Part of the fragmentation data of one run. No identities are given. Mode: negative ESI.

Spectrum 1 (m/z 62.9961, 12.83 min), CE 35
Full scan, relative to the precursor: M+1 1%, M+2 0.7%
60.9496,0.006
62.9961,1.000

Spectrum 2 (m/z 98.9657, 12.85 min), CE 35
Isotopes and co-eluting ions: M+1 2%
54.9979,0.812
71.9332,1.000

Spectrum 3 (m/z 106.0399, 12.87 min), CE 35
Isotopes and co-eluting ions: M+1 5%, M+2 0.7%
64.0181,0.133
65.0133,0.164
79.0289,0.016
106.0400,1.000

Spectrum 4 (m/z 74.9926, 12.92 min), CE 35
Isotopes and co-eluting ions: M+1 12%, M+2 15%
50.0133,0.007
59.9660,0.016
74.9926,1.000

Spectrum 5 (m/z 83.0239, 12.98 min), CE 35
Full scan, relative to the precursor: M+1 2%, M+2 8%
55.9234,0.012
65.0134,0.019
68.0005,0.024
83.0239,1.000

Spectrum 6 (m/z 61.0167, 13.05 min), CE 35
60.9919,1.000
61.0169,0.010

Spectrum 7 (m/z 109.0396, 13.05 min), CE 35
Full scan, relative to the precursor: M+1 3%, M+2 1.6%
50.0025,0.067
58.0286,0.110
64.0180,0.037
67.0290,1.000
68.0130,0.108
79.0291,0.052
82.0287,0.240
109.0397,0.498

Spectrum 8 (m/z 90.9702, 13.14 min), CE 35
50.0024,0.346
59.9662,0.049
64.0181,0.032
74.9896,0.471
76.9966,0.021
90.9702,1.000

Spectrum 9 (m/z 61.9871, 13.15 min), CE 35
61.9872,1.000
61.9952,0.200

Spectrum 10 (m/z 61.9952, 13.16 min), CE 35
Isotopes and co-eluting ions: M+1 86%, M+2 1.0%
61.9872,1.000
61.9952,0.203

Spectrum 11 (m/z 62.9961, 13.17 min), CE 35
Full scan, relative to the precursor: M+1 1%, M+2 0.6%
62.9704,0.006
62.9962,1.000
63.0227,0.007

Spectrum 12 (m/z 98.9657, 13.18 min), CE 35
56.4747,0.974
60.0517,0.881
60.2187,0.943
61.8734,0.897
70.0199,0.881
74.1684,0.873
74.3291,0.857
76.8016,0.947
80.5303,1.000
91.7120,0.793

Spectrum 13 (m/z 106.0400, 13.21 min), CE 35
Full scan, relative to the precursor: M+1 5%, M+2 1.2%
64.0181,0.137
65.0133,0.181
65.8888,0.007
79.0289,0.014
91.1224,0.008
106.0400,1.000

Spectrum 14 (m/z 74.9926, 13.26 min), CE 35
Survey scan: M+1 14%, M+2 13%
55.9857,0.005
59.9661,0.010
72.9919,0.006
74.9926,1.000

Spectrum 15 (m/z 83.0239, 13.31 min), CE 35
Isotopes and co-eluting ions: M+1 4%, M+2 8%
65.0134,0.013
68.0005,0.020
83.0239,1.000

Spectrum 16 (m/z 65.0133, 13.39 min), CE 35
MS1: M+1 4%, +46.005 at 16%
64.0055,0.050
65.0133,1.000

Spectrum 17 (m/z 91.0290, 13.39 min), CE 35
50.0024,0.439
59.9661,0.031
64.0056,0.018
64.0181,0.045
65.0133,0.017
74.9896,0.247
81.9165,0.011
91.0290,1.000

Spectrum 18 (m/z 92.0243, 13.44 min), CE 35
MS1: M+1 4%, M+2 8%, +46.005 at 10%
50.0024,0.094
51.0058,0.021
65.0133,1.000
92.0243,0.502

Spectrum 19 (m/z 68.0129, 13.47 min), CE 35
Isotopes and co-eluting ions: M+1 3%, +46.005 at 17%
50.0024,0.726
65.9973,0.029
68.0130,1.000

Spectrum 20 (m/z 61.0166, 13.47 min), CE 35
60.9919,1.000
61.0170,0.007

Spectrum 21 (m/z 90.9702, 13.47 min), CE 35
50.0024,1.000
59.9660,0.027
64.0054,0.069
64.0181,0.112
65.0134,0.024
74.9896,0.380
90.9702,0.784

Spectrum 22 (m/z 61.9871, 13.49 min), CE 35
61.9872,1.000
61.9952,0.223

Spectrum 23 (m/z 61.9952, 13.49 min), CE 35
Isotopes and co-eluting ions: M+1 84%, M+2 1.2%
61.9872,1.000
61.9952,0.214

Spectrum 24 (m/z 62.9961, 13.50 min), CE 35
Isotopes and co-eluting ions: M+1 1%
62.9961,1.000

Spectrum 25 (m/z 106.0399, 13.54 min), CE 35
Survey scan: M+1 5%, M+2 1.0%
64.0181,0.132
65.0133,0.165
79.0290,0.012
106.0399,1.000

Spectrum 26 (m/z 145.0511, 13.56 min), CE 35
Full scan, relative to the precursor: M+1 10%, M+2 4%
66.0935,0.059
72.9517,0.053
77.0133,0.075
89.0020,0.049
118.0400,1.000
145.0513,0.313

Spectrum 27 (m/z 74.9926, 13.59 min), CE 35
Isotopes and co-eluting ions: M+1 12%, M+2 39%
57.0469,0.005
59.9660,0.018
74.9926,1.000

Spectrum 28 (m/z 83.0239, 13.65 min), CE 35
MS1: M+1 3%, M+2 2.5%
54.9357,0.006
56.0003,0.007
65.0133,0.020
68.0004,0.022
83.0239,1.000

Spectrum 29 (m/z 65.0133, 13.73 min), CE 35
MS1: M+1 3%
64.0055,0.050
64.9857,0.008
65.0133,1.000
65.0400,0.006
65.0417,0.005

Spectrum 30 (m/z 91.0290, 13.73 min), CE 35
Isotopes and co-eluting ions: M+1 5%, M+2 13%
50.0024,0.415
59.9661,0.025
64.0055,0.018
64.0180,0.068
65.0134,0.011
74.9896,0.166
82.1132,0.011
91.0290,1.000

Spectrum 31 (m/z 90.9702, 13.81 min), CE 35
50.0024,0.801
59.9661,0.032
64.0054,0.037
64.0181,0.094
65.0134,0.029
74.9896,0.452
90.9702,1.000

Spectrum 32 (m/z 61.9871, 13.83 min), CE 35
61.9610,0.005
61.9872,1.000
61.9952,0.204

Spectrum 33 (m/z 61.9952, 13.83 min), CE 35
61.9872,1.000
61.9952,0.195

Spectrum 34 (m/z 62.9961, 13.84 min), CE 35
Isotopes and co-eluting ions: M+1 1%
62.9962,1.000
63.0227,0.007

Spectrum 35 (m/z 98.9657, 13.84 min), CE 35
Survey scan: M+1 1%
50.4644,0.769
57.0731,0.824
65.8573,0.797
73.6058,0.848
78.0587,0.804
78.4818,0.764
80.4389,1.000

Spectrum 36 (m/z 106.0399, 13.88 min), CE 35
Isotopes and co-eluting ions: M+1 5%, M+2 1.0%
64.0181,0.142
65.0133,0.186
69.0188,0.006
79.0289,0.006
106.0400,1.000

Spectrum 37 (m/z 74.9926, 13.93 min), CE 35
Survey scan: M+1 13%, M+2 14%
59.9661,0.016
62.8940,0.006
74.9926,1.000

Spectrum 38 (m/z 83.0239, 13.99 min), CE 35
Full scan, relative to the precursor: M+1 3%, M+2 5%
55.0053,0.009
56.9495,0.009
57.9851,0.009
65.0133,0.022
68.0004,0.017
83.0239,1.000

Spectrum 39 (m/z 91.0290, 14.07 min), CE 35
50.0024,0.431
59.9661,0.047
64.0181,0.052
74.9896,0.340
75.9611,0.026
91.0290,1.000

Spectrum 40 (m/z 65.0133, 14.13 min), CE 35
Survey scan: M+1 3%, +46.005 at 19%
64.0055,0.055
65.0133,1.000
65.0413,0.007

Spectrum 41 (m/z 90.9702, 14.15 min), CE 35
50.0024,0.560
59.9662,0.055
62.8947,0.020
64.0055,0.029
64.0181,0.068
65.0133,0.024
71.0913,0.023
74.9896,0.453
90.9702,1.000

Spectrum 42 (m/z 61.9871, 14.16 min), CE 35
61.9872,1.000
61.9951,0.208

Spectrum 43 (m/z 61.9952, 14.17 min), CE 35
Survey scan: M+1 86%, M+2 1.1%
61.9872,1.000
61.9952,0.197

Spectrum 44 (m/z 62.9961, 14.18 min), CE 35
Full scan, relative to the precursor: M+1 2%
62.9697,0.009
62.9962,1.000
63.0215,0.005

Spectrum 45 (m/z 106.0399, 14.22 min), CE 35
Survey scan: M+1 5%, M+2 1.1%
51.8986,0.006
58.0520,0.005
64.0181,0.137
65.0133,0.174
76.0640,0.006
76.9084,0.006
79.0291,0.012
84.0200,0.005
96.0625,0.005
106.0400,1.000

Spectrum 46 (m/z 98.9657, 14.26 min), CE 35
52.7367,0.788
53.2786,0.785
58.3920,0.839
65.8715,0.931
68.5776,0.967
92.6959,1.000
96.4298,0.825

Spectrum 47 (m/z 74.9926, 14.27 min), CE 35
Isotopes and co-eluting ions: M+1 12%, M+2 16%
53.9537,0.005
54.0640,0.005
59.9660,0.008
74.9926,1.000

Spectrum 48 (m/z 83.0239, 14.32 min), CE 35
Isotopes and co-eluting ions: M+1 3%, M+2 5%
58.0095,0.007
65.0133,0.020
68.0005,0.022
83.0239,1.000

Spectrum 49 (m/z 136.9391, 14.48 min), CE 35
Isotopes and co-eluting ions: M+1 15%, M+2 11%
136.9391,1.000
137.0358,0.005

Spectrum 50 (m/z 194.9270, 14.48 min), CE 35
96.9590,1.000

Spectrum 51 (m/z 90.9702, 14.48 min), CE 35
50.0024,0.578
59.9661,0.107
64.0181,0.064
74.9896,0.654
78.0466,0.029
90.9702,1.000

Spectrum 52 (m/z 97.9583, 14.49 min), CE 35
80.9556,0.060
80.9605,0.009
97.9584,1.000

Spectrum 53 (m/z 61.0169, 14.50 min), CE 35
60.9665,0.006
60.9919,1.000

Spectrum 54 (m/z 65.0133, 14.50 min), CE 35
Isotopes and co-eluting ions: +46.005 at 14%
64.0055,0.047
65.0133,1.000

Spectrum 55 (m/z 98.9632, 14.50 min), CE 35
79.9562,0.034
81.9520,0.338
98.9629,1.000

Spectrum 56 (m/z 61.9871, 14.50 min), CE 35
61.9616,0.005
61.9872,1.000
61.9952,0.242

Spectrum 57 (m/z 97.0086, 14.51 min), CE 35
79.9562,1.000

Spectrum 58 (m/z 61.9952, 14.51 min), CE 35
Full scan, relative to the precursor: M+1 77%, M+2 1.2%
61.9621,0.006
61.9872,1.000
61.9952,0.262

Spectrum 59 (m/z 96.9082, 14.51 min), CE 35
79.9562,1.000
96.9097,0.077

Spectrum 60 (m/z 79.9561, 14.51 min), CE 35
76.0149,0.007
76.9487,0.006
79.9562,1.000

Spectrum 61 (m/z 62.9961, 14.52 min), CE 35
61.9826,0.005
62.9962,1.000

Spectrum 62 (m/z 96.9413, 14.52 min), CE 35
79.9562,1.000

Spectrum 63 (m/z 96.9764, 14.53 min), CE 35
79.9562,1.000

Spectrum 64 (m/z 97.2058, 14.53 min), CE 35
79.9562,1.000

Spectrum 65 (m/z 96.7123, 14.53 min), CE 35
79.9562,1.000

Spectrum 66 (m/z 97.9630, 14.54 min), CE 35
79.9562,0.031
80.9556,0.398
80.9599,0.054
97.9629,1.000

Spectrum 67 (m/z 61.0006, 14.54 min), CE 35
60.9919,1.000

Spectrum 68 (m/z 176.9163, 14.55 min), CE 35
96.9590,1.000
97.0396,0.080

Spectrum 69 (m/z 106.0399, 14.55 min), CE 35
64.0181,0.141
65.0133,0.202
79.0291,0.011
106.0400,1.000

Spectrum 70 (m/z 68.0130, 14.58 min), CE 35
50.0024,0.686
57.9584,0.026
58.0613,0.025
61.1358,0.034
62.2965,0.027
65.4499,0.027
65.9973,0.030
68.0130,1.000

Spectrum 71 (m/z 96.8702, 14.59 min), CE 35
79.9562,1.000

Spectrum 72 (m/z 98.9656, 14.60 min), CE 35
81.9520,0.362
98.9628,1.000

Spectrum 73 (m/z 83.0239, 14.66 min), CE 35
50.9478,0.012
65.9974,0.014
66.0590,0.015
68.0004,0.024
83.0239,1.000

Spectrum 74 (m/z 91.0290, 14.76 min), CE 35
50.0024,0.451
59.9661,0.042
64.0180,0.060
74.9896,0.551
91.0290,1.000

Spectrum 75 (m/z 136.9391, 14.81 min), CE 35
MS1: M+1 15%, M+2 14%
136.9391,1.000
137.0348,0.007

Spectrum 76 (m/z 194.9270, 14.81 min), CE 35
96.9589,1.000

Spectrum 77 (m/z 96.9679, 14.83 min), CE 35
79.9562,1.000

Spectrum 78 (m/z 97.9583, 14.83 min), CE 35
79.9562,0.006
80.9556,0.066
97.9584,1.000

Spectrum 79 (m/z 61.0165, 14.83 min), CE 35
60.9919,1.000

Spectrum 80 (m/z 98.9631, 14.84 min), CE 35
81.9520,0.344
98.9628,1.000

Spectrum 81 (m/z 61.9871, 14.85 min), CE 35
61.9612,0.008
61.9872,1.000
61.9952,0.225

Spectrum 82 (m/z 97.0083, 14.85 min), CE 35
79.9562,1.000
97.0080,0.089

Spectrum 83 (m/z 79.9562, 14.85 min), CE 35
53.9573,0.007
79.9562,1.000

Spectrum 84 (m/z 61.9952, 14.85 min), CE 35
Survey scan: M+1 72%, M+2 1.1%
61.9619,0.009
61.9872,1.000
61.9952,0.229

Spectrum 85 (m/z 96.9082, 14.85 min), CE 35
79.9562,1.000
96.9088,0.116

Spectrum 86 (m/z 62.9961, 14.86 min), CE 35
53.0012,0.005
62.9962,1.000

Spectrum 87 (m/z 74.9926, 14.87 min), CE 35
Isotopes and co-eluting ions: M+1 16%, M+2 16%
51.6048,0.014
53.1452,0.015
56.2587,0.014
58.8835,0.013
58.9248,0.013
59.1518,0.015
59.9661,0.021
62.7837,0.012
64.4235,0.012
66.0702,0.014
74.9926,1.000

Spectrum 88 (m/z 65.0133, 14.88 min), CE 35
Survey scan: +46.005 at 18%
63.0941,0.006
65.0133,1.000

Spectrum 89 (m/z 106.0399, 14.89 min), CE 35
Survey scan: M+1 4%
64.0181,0.128
65.0133,0.165
66.0335,0.007
79.0290,0.016
106.0400,1.000

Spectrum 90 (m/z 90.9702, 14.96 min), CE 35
50.0024,0.717
59.0127,0.035
59.9661,0.074
64.0055,0.033
64.0182,0.052
69.9090,0.029
74.9403,0.028
74.9896,0.689
90.9702,1.000

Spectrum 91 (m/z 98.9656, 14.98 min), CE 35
81.9520,0.351
98.9630,1.000

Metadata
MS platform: Q Exactive
Run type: pooled QC
Method: data-dependent acquisition, negative mode, collision energy 35
Run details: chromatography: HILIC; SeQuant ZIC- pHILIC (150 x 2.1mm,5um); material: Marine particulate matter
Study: Homarine catabolism: Isotope-tracing metabolomics experiments for cruise TN397
